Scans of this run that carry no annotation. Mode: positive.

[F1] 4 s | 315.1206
strong (>30%): 149.056 105.030
medium (5-30%): 150.062
weak (<5%): 105.058

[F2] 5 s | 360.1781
strong (>30%): 105.029 163.071
medium (5-30%): 106.033

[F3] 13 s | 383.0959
strong (>30%): 149.056 105.029 199.042
medium (5-30%): 225.058 207.046 150.059 181.032 355.104 251.072 200.043

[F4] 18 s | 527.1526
strong (>30%): 527.157
medium (5-30%): 525.141 337.103 347.091 365.100 349.106 203.041 315.066
weak (<5%): 369.050 248.063

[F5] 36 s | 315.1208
strong (>30%): 105.030 149.057
medium (5-30%): 150.059
weak (<5%): 229.101

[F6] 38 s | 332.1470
strong (>30%): 149.056 105.029
medium (5-30%): 150.060 106.034

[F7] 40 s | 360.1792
strong (>30%): 105.029
medium (5-30%): 163.072 136.056 106.033 137.061 334.244 119.031

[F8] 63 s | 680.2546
strong (>30%): 365.134 337.102
medium (5-30%): 366.137 338.108

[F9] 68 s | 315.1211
strong (>30%): 149.056 105.029
medium (5-30%): 106.034 150.064

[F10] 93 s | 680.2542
strong (>30%): 365.134 337.102
medium (5-30%): 366.137 338.108

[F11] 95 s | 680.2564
strong (>30%): 365.134 337.103
medium (5-30%): 366.140 338.107

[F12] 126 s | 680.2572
strong (>30%): 365.134 337.102
medium (5-30%): 366.138 338.108 339.112

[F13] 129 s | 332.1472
strong (>30%): 149.056 105.029
medium (5-30%): 150.060 106.036

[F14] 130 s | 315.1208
strong (>30%): 105.029 149.056
medium (5-30%): 106.030 150.061 77.033

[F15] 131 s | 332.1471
strong (>30%): 149.056 105.029
medium (5-30%): 150.060
weak (<5%): 106.029

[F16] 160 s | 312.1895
strong (>30%): 149.055 105.030
medium (5-30%): 116.066 123.037 213.113 247.195 152.080 90.072 152.105 100.071

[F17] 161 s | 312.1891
strong (>30%): 149.057 105.029
medium (5-30%): 162.052 215.017 119.045 278.116 191.032 198.073 163.124 196.104

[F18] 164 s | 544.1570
strong (>30%): 337.102
medium (5-30%): 338.106 231.167 162.052 208.062 365.136 149.058 312.129 136.072 151.036

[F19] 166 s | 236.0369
strong (>30%): 137.104 162.052
medium (5-30%): 134.059 197.011 215.020 163.067 149.106 160.082 130.085 196.036

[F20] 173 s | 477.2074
strong (>30%): 134.093 162.050 130.080
medium (5-30%): 197.121 282.026 208.060 385.167 223.103 225.120 346.094

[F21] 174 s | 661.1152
strong (>30%): 453.062 282.024 471.065 454.059
medium (5-30%): 300.035 264.017 472.069 208.055 337.098 296.194

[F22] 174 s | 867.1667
strong (>30%): 453.058 471.069
medium (5-30%): 454.079 472.070 453.235 432.080 454.174 784.372 359.152 454.032

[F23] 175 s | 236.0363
strong (>30%): 162.051
medium (5-30%): 163.057 220.036 210.041 174.019 224.018 206.010 192.030 164.063 200.002

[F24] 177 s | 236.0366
strong (>30%): 162.052
medium (5-30%): 144.042 163.058 224.022 134.056 220.039 116.044 208.053 192.030 228.052

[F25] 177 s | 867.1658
strong (>30%): 453.059 471.069
medium (5-30%): 454.062 472.071 208.057

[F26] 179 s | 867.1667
strong (>30%): 453.059 471.069
medium (5-30%): 454.063 472.072
weak (<5%): 455.066

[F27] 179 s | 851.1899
strong (>30%): 437.082 438.083
medium (5-30%): 439.081 455.092 230.039

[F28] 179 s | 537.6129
strong (>30%): 208.058 453.061 162.052 471.071 190.047
medium (5-30%): 454.061 282.027 472.072 337.101 163.056

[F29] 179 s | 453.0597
strong (>30%): 282.029 162.052 246.008 264.015 238.038
medium (5-30%): 202.014 256.048 220.021 208.055 245.188

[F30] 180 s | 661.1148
strong (>30%): 453.058 282.025 471.070
medium (5-30%): 454.060 300.038 264.017 162.051 472.080 246.008 283.028

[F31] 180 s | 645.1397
strong (>30%): 437.081 149.057 438.081
medium (5-30%): 162.052 208.056 440.076 190.047 385.124 439.076 453.059

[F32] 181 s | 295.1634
strong (>30%): 195.109 204.046 133.074 240.067
medium (5-30%): 295.162 256.051 222.053 95.058 177.096 162.049

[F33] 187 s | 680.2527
strong (>30%): 365.134 337.102
medium (5-30%): 366.136 338.108
weak (<5%): 367.137

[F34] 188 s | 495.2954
strong (>30%): 495.293
medium (5-30%): 478.264 466.275 178.056 231.137 467.269 193.109 134.046 100.072 299.112

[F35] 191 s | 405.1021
strong (>30%): 214.044
medium (5-30%): 146.054 222.059 224.069 128.048 248.017 162.049 192.063 130.065 219.070

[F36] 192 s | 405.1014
strong (>30%): 214.044 146.057
medium (5-30%): 266.028 361.221 215.043 192.061 238.034 224.075
weak (<5%): 179.062 202.012

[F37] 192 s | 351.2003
strong (>30%): 162.052
medium (5-30%): 123.051 160.037 144.041 146.056 163.055 112.075 134.059
weak (<5%): 267.034 157.097

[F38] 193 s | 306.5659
strong (>30%): 146.057 266.030 238.035 284.042
medium (5-30%): 230.010 248.020 202.014 128.047 240.051 184.003

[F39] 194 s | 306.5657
strong (>30%): 146.056 266.034 248.019 238.037
medium (5-30%): 240.053 230.012 193.063 256.046 284.047 239.037

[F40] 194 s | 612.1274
strong (>30%): 266.031 421.067 439.080 284.038
medium (5-30%): 248.017 337.097 440.084 249.023 422.070 192.060

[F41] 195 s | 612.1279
strong (>30%): 421.070 266.031 439.079
medium (5-30%): 284.041 248.022 422.071 230.009 267.034 440.081 365.134

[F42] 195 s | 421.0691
strong (>30%): 266.032 238.036 230.008
medium (5-30%): 248.024 220.025 146.057 240.052 284.039 202.012 186.019

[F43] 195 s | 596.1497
strong (>30%): 405.091 406.095
medium (5-30%): 407.093 353.134 377.092 337.111 423.102 146.058 365.130 380.112

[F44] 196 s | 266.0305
strong (>30%): 238.035 220.025 202.015 184.006
medium (5-30%): 239.042 174.053 176.037 223.039 230.011 128.045

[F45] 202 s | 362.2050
strong (>30%): 105.029 120.076
medium (5-30%): 163.074 247.142 106.031 116.068 201.137 103.046 164.073 131.046

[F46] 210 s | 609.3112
strong (>30%): 265.151 293.144 365.134 263.137 440.215
medium (5-30%): 337.099 295.145 116.066 283.162 281.147

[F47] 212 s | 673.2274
strong (>30%): 163.072 357.145
medium (5-30%): 395.101 315.140 149.056 313.128 476.196 105.029 116.068 239.045

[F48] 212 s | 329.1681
strong (>30%): 149.056 105.029
medium (5-30%): 152.068 124.074 142.084 95.018 170.080 179.068 153.070 125.031

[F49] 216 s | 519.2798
strong (>30%): 211.143 263.138 229.152
medium (5-30%): 116.065 239.138 120.076 212.146 257.147 240.137 200.091

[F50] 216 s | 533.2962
strong (>30%): 225.158 112.071 263.136 130.083 120.076 176.102
medium (5-30%): 243.169 116.066 253.158 226.157

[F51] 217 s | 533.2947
strong (>30%): 225.157 253.152 116.066 263.136
medium (5-30%): 112.071 120.078 176.103 226.158 254.152 243.167

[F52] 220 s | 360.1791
strong (>30%): 105.030 163.071
medium (5-30%): 116.067 229.066 164.079 106.032 215.017 195.077
weak (<5%): 271.061 84.076

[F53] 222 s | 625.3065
strong (>30%): 222.094 335.176 116.066
medium (5-30%): 363.179 364.176 337.102 263.137 220.117 311.136 365.132

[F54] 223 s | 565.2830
strong (>30%): 337.102 162.073 275.158
medium (5-30%): 263.137 251.126 338.103 549.286 484.308 303.151 404.011

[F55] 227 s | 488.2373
strong (>30%): 166.046 116.065
medium (5-30%): 173.071 488.233 138.051 108.040 224.109 120.078 124.032 239.113

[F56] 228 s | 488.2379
strong (>30%): 166.047 138.051
medium (5-30%): 122.055 108.040 170.114 173.076 295.162 126.053 120.084 166.080

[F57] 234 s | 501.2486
strong (>30%): 263.138 213.157 241.150 116.067
medium (5-30%): 214.160 120.077 197.123 169.132 499.120 499.255

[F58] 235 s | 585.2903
strong (>30%): 166.046 585.291
medium (5-30%): 295.161 138.048 120.077 116.065 541.257 148.035 263.134 126.050

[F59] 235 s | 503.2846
strong (>30%): 213.156
medium (5-30%): 169.129 120.075 241.152 116.065 263.137 214.156 215.158 187.140 209.124

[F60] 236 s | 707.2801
strong (>30%): 365.132
medium (5-30%): 366.140 367.138 338.103 263.137 393.223 116.066

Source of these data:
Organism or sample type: Mus musculus
Mass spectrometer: maXis
Strain: C57BL/6NHsd
Material: feces
Project: Letrozole Treated Mice Fecal Metabolome
